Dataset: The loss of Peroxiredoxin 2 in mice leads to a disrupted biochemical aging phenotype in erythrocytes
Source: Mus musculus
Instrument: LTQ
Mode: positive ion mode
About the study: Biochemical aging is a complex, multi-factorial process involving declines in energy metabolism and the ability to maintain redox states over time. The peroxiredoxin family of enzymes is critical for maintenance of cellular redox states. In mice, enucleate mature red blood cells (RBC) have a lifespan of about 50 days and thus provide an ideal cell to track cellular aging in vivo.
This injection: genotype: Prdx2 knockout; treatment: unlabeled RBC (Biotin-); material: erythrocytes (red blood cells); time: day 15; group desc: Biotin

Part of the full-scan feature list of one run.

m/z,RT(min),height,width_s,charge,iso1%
146.2,0.52,7.6e5,5,-,-
150.9,0.53,1.9e5,4,-,-
105.0,0.54,1.1e5,4,-,-
147.1,0.57,7.2e5,2,1,8
133.0,0.57,1.3e5,3,1,12
478.7,0.61,1.2e5,5,1,6
326.8,0.62,1.6e5,4,-,-
646.5,0.62,1.3e5,4,-,-
152.9,0.63,2.2e5,4,-,-
360.7,0.63,1.2e5,3,-,-
190.9,0.63,9.1e5,4,1,4
206.9,0.63,6.3e5,4,1,9
358.7,0.63,3.8e5,4,-,-
342.7,0.63,3.4e5,4,1,7
426.7,0.63,2.5e5,4,-,-
494.6,0.63,2.5e5,4,1,15
578.6,0.63,2.1e5,4,1,20
526.5,0.63,1.8e5,3,1,17
662.5,0.63,1.7e5,3,1,24
594.5,0.63,1.7e5,3,1,26
410.7,0.63,1.6e5,4,1,8
374.6,0.63,1.4e5,3,-,-
170.9,0.63,1.3e5,4,-,-
678.4,0.63,1.3e5,3,1,25
562.5,0.63,1.2e5,4,1,9
512.7,0.63,1.0e5,4,1,12
610.4,0.63,9.5e4,3,1,22
189.2,0.64,2.1e6,3,1,18
123.0,0.64,1.3e6,4,-,-
168.8,0.64,8.4e5,3,-,-
107.0,0.64,8.3e5,4,-,-
274.8,0.64,4.8e5,4,1,6
290.8,0.64,3.6e5,3,-,-
510.6,0.64,3.0e5,3,-,-
258.9,0.64,2.8e5,4,-,-
227.1,0.64,2.6e5,3,-,-
442.6,0.64,2.1e5,3,1,13
125.0,0.64,1.9e5,4,-,-
292.8,0.64,1.3e5,3,-,-
746.4,0.64,1.2e5,3,1,34
